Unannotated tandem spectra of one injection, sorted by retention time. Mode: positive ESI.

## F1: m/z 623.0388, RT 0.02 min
LARGE: 623.0314	540.0062	558.0169	477.9893	475.9946	393.9716	455.9874
SMALL: 413.9767	415.9750	541.0094	331.9538	351.9599	457.9830	559.0197	289.9428

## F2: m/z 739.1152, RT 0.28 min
LARGE: 118.0863	101.0601	622.0306
SMALL: 100.0752	119.0896	623.0286	102.0636	83.0498

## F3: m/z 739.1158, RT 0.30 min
LARGE: 118.0865	622.0269
SMALL: 101.0594	100.0766	119.0902	623.0333

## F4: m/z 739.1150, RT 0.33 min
LARGE: 118.0865	622.0291	101.0597
SMALL: 100.0760	119.0903	623.0381

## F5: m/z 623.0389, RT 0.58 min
LARGE: 623.0318	540.0071	477.9889	558.0188	393.9717	475.9929	455.9866
SMALL: 541.0093	413.9777	415.9728	331.9536	351.9615	289.9415	457.9868	478.9825	269.9392

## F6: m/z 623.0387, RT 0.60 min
LARGE: 623.0317	540.0068	477.9890	558.0168
SMALL: 475.9942	455.9882	393.9720	415.9747	541.0084	413.9767	331.9536	457.9825	351.9630	373.9622	289.9425

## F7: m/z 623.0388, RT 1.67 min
LARGE: 623.0311	540.0059	477.9879	558.0156	455.9889	475.9938
SMALL: 393.9724	413.9775	541.0098	415.9719	331.9550	289.9431	351.9594	559.0197	353.9561	457.9843

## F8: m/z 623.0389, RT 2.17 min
LARGE: 623.0325	540.0060	477.9899	558.0164
SMALL: 393.9729	455.9866	475.9946	415.9729	413.9764	541.0103	457.9850	351.9597	331.9549	289.9431	353.9561	478.9869

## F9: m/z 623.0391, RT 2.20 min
LARGE: 623.0322	540.0064	477.9886	558.0179	393.9695	475.9939	455.9860
SMALL: 413.9776	541.0097	415.9717	331.9549	351.9612	457.9862	289.9427

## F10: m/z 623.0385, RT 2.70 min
LARGE: 623.0312	540.0052	477.9898	558.0154
SMALL: 393.9722	475.9925	455.9889	413.9782	415.9744	541.0093	331.9550	457.9826	351.9583	373.9666	289.9444

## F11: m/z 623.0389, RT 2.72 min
LARGE: 623.0312	540.0061	477.9901	558.0155	393.9703	475.9924
SMALL: 455.9884	415.9743	541.0092	413.9760	331.9533	457.9805	289.9446	351.9583	353.9577

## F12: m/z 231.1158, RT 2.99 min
LARGE: 143.0724	158.0969	168.0801	130.0648
SMALL: 157.0906	154.0660	142.0656	159.0991	118.0626	141.0702	84.9623	74.0249	129.0748	156.0784	79.0563	167.0741	116.0596

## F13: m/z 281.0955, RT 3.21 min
LARGE: 124.0870	186.0331	108.0444	156.0118	92.0499	204.0425	279.0896	213.1134
SMALL: 120.0807	187.0345	157.0143	93.0538	95.0574	109.0482	205.0448	86.0957	122.0725	123.0814	120.0585	188.0243	125.0929	206.0388

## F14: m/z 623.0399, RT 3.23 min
LARGE: 623.0331	540.0061	477.9892	558.0155
SMALL: 455.9880	475.9934	393.9694	413.9782	415.9730	331.9559	541.0070	289.9435	457.9819	351.9581	333.9494

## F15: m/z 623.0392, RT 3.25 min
LARGE: 623.0312	540.0060	477.9886	558.0163	475.9943
SMALL: 455.9873	393.9714	413.9804	541.0093	415.9730	331.9568	351.9590	457.9847	353.9558	289.9414

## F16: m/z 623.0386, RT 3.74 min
LARGE: 623.0320	540.0071	477.9904	558.0170	455.9884	393.9701	475.9946
SMALL: 541.0110	415.9717	331.9534	351.9610	413.9781	478.9897	457.9886

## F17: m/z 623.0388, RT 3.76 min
LARGE: 623.0312	540.0065	477.9899	558.0173	475.9951	393.9690	541.0091
SMALL: 455.9905	415.9741	331.9539	413.9787	351.9609	289.9451	457.9809	559.0163	269.9367	391.9767	291.9377

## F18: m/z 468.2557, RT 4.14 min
LARGE: 344.1722	345.1777	285.1585	343.1660
SMALL: 271.1460	283.1434	468.2493	156.0751	286.1647	211.1308	110.0702	180.1007	139.0101	171.1134	121.0882	212.1288	347.1657

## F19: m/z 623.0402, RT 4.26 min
LARGE: 623.0310	540.0050	558.0176	477.9890	475.9920	393.9725
SMALL: 455.9893	415.9728	541.0087	413.9745	331.9529	351.9605	559.0229	457.9817	291.9376	269.9396	353.9548	478.9925	289.9432

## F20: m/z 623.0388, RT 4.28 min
LARGE: 623.0325	540.0065	477.9901	558.0151
SMALL: 475.9945	393.9702	455.9870	413.9751	415.9722	541.0110	351.9607	331.9557	457.9861	269.9378	125.9919	353.9534	478.9938	289.9399	329.9556	494.0009

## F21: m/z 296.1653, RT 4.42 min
LARGE: 124.0764	125.0839	211.1213	164.0692	110.0594	285.1652	96.0797	269.1302	81.0597	123.0424

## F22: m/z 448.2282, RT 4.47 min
LARGE: 324.1460	325.1538	146.0599
SMALL: 265.1338	309.1229	179.0927	120.0837	145.0538	266.1384	293.1286	180.0988	263.1271	326.1510	248.1037	166.0830	323.1372	107.0845	321.9059	251.1162	121.1001	233.1096	235.1208

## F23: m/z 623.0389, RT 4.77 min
LARGE: 540.0060	623.0329	477.9891	558.0172	455.9883	475.9927	415.9726	393.9710
SMALL: 413.9769	541.0083	351.9612	331.9560	478.9860	457.9821	289.9430	329.9635	125.9909

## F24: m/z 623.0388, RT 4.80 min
LARGE: 623.0310	540.0067	477.9903	558.0156	475.9931	393.9714
SMALL: 455.9885	413.9765	541.0108	415.9737	331.9544	351.9620	457.9836	395.9657	478.9842	559.0182	373.9619	125.9909

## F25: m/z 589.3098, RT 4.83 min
LARGE: 465.2242	464.2152	466.2291	348.2083	406.2155	462.2039	463.2076	421.2343
SMALL: 392.1987	299.1396	467.2343	422.2480	346.1917	405.2103	89.0591	404.2030	407.2239	587.2783	419.2241	167.0997	177.1131	373.0550

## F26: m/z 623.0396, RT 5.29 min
LARGE: 623.0319	540.0071	477.9897	558.0161	393.9724	475.9939
SMALL: 455.9899	415.9722	331.9547	541.0081	413.9760	457.9821	351.9591	559.0209

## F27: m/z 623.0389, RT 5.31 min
LARGE: 623.0319	540.0071	477.9886	558.0166	475.9932
SMALL: 455.9865	415.9718	393.9727	541.0076	351.9612	413.9775	331.9535	289.9433	478.9831	457.9797	333.9470

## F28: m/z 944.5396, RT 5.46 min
LARGE: 441.3731	423.3618	442.3743	424.3670	599.3932
SMALL: 129.0553	203.1793	147.0653	159.0282	600.4012	405.3486	233.1915	305.0866	617.4061	635.4197	163.0607	309.1198	443.3845	383.3323	797.4681	459.3817	191.1789

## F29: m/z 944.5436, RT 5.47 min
LARGE: 441.3725	423.3611	442.3769	599.3956	424.3648	600.3907
SMALL: 203.1792	405.3536	221.1898	323.0936	147.0686	159.0282	141.0181	247.2063	305.0851	797.4373	287.0822	617.4018	383.3284	248.2085	635.4099	425.3784

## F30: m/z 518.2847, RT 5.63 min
LARGE: 431.2458	449.2591	413.2359	467.2687	395.2241	468.2711	414.2355	432.2535
SMALL: 450.2673	396.2287	469.2815	257.1263	343.1604	137.0574	255.1321	495.2542

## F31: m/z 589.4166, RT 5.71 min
LARGE: 180.1015	303.1710	421.3457	343.1697
SMALL: 422.3501	221.1881	344.1702	111.0809	439.3628	133.1010	189.1656	187.1508	181.1060	201.1650	124.0797	213.1664	245.1929	207.1747	197.0785	203.1795	199.1431	468.2570

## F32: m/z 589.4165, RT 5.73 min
LARGE: 180.1019	303.1696	421.3457
SMALL: 343.1689	422.3523	439.3655	111.0815	558.0228	273.2215	440.3569	123.0420	201.1637	119.0850	345.1804	181.1055	468.2421	344.1790	423.3588	109.1005	262.9356	97.0635	215.1787

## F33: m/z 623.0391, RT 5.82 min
LARGE: 540.0055	623.0314	558.0175	477.9896	475.9948	455.9872	393.9714
SMALL: 413.9789	351.9612	541.0086	415.9724	331.9524	125.9921	269.9380	457.9832	353.9552

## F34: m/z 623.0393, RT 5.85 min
LARGE: 623.0304	540.0057	477.9905	558.0168	475.9950
SMALL: 393.9706	455.9898	413.9768	415.9746	541.0115	457.9858	289.9434	351.9593	331.9538

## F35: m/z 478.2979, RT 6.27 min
LARGE: 306.2796	307.2848	449.2572	431.2454
SMALL: 437.2652	413.2350	308.2854	395.2236	95.0861	467.2627

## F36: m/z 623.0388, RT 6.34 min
LARGE: 623.0321	540.0054	477.9915	558.0158	475.9929	393.9703
SMALL: 455.9897	541.0120	415.9722	413.9744	331.9567	351.9645	395.9641	291.9379	289.9429	353.9569

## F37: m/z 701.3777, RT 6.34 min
LARGE: 701.3777
SMALL: 113.0588	539.3074	195.1022	211.0922	171.0344

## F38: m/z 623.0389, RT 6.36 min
LARGE: 623.0323	540.0060	558.0181	477.9911	393.9700
SMALL: 455.9879	475.9959	541.0074	415.9712	331.9519	413.9773	457.9870	353.9570	351.9614	289.9443

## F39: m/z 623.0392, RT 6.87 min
LARGE: 623.0305	540.0061	477.9904	558.0154	475.9936	455.9874
SMALL: 393.9718	415.9729	541.0088	413.9782	457.9862	351.9584	331.9547	478.9904	125.9916	270.9833	373.9648	559.0188

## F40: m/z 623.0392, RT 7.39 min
LARGE: 623.0320	540.0071	558.0170	477.9874
SMALL: 393.9708	475.9942	415.9710	455.9857	541.0058	413.9796	351.9592	331.9529	353.9588	457.9856	289.9424	373.9677

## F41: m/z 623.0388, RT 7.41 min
LARGE: 623.0321	540.0068	477.9897	558.0162	475.9933	455.9897
SMALL: 393.9716	541.0066	415.9702	413.9773	329.9592	457.9792	331.9538	373.9592	186.9624	353.9554	391.9736

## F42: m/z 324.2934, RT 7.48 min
LARGE: 81.0700	95.0861	67.0546	93.0705	79.0544	109.1003	105.0699
SMALL: 91.0539	94.0735	306.2819	98.0596	62.0617	119.0844	107.0840	163.1466	82.0691	123.0808	133.1022	123.1157	151.1461	197.1553	83.0889

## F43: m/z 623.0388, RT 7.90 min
LARGE: 623.0312	540.0074	558.0148	477.9890	393.9721
SMALL: 475.9928	415.9717	413.9757	541.0131	455.9876	331.9532	416.9665	351.9599	289.9450	478.9829	333.9476	269.9343

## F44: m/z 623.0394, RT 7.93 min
LARGE: 623.0312	540.0046	558.0157	477.9871	455.9821
SMALL: 475.9935	393.9714	415.9706	541.0071	413.9742	331.9539	457.9791	269.9360	478.9783

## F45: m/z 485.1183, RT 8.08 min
LARGE: 485.1149
SMALL: 295.1618	197.0764	263.1202	209.0808	409.2165	483.2929	482.2328

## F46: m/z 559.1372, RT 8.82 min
LARGE: 559.1293
SMALL: 121.0618	197.0813	123.0416

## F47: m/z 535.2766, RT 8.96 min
LARGE: 535.2686
SMALL: 507.2784	435.2474	508.2737	323.1477	123.0807	477.2184	265.1023	286.9830	123.0411	461.2357	491.3146	197.0794

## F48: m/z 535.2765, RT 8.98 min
LARGE: 535.2694
SMALL: 507.2759	463.2861	508.2836	506.2397	184.8908	435.2510	448.2175	99.0410	420.2304	219.0988	237.1120	434.2585	447.2192	123.0431	507.2170	163.0732	436.2670	256.2679	178.0961	312.1105

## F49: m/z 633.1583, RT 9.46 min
LARGE: 633.1494
SMALL: 295.1512	137.0585	83.0609	197.0780	226.9506	294.8640	631.5030	158.9626	629.4885	163.0733	207.0997	132.9864	107.0465	293.1400	223.0934	253.1072	239.0961

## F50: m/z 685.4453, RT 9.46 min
LARGE: 685.4375
SMALL: 181.0787	123.0429	235.1291	226.9520	271.1359	158.9670	223.0949	349.1593	195.1009	367.2181	409.2160	440.2295	476.0036

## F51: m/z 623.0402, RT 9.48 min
LARGE: 623.0337	540.0074	477.9902	558.0175	475.9989
SMALL: 393.9715	455.9873	541.0138	415.9738	353.9544	413.9781	125.9920	331.9538	351.9594	479.0005	186.9639	395.9636	226.9528	416.9608	245.9383	559.0300

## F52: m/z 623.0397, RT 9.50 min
LARGE: 623.0320	540.0054	477.9859	558.0186	475.9941
SMALL: 393.9688	455.9867	331.9547	413.9811	415.9712	541.0066	289.9445	457.9847	351.9601	248.9788	478.9927	90.9785	309.9531	559.0230	290.9277	237.1068	158.9641

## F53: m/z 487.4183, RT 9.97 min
LARGE: 487.4114
SMALL: 90.9763	197.0789	209.0791	207.0986	238.1105	123.0401	179.0683	485.3505	485.3106	121.0984	181.0842	182.0880	216.9252	354.1936	249.1133	253.1388	237.1029	164.0784

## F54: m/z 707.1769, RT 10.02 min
LARGE: 707.1674
SMALL: 200.9520	226.9519	137.0572	123.0407	336.9220	216.9277	184.8899	237.1153	309.1681	277.1397	231.1048	703.5521	195.0941	311.1534	375.1865	279.1257	251.1242	265.0991	705.4521	243.9470	249.1125

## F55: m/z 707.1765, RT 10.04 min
LARGE: 707.1688
SMALL: 123.0435	309.1300	226.9533	200.9532	211.0943	193.0852	83.0605	313.1670	319.2279	335.1855	367.1724	237.1174	357.0906	375.1809	295.1145	158.9651	74.0470	137.0568	705.5433	253.1036	305.2313

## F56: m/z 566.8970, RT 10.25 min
LARGE: 226.9517	123.0415	565.3020	158.9631	295.1513
SMALL: 237.1077	295.1163	323.1402	253.1078	362.9271	207.0977	345.1534	493.2348	179.1033	95.0469	281.1716	267.1208	249.1571	164.0790	263.1256	83.0608	311.1490

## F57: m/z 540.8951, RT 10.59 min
LARGE: 200.9527	539.2795	336.9271	123.0442	237.1111	295.1509
SMALL: 179.0669	226.9513	195.0990	181.0864	268.9371	137.0564	538.2597	218.9202	325.1699	413.2021	251.1219	369.1845	253.1040	366.1603	267.1178	197.0812

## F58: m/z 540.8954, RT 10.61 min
LARGE: 200.9526	539.2985	539.2532	237.1118	336.9267
SMALL: 538.2698	123.0406	181.0888	251.1276	195.0970	309.1713	226.9541	216.9245	295.1521	137.0569	324.1487	193.0810	179.0695	153.0534	267.1265	269.0847	83.0598

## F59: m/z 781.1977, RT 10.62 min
LARGE: 216.9219	226.9523	311.1426	123.0414	158.9632	325.1593	251.1279	181.0862	268.9600	336.9448	64.9782	388.8539	409.2126	420.8904	243.9434	221.1164	265.1755	137.0608	320.8595	277.1428	209.0809	424.2275

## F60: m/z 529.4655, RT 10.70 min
LARGE: 529.4585	158.9626	527.4421
SMALL: 123.0409	90.9774	200.9511	226.9485	237.1098	205.0442	197.0766	179.0671	195.0969	309.1356	283.1126	253.1142	473.2627	279.1463	223.0959	235.0931	177.0872	225.0756	239.1357

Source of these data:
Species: Homo sapiens
Mass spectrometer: maXis
Sample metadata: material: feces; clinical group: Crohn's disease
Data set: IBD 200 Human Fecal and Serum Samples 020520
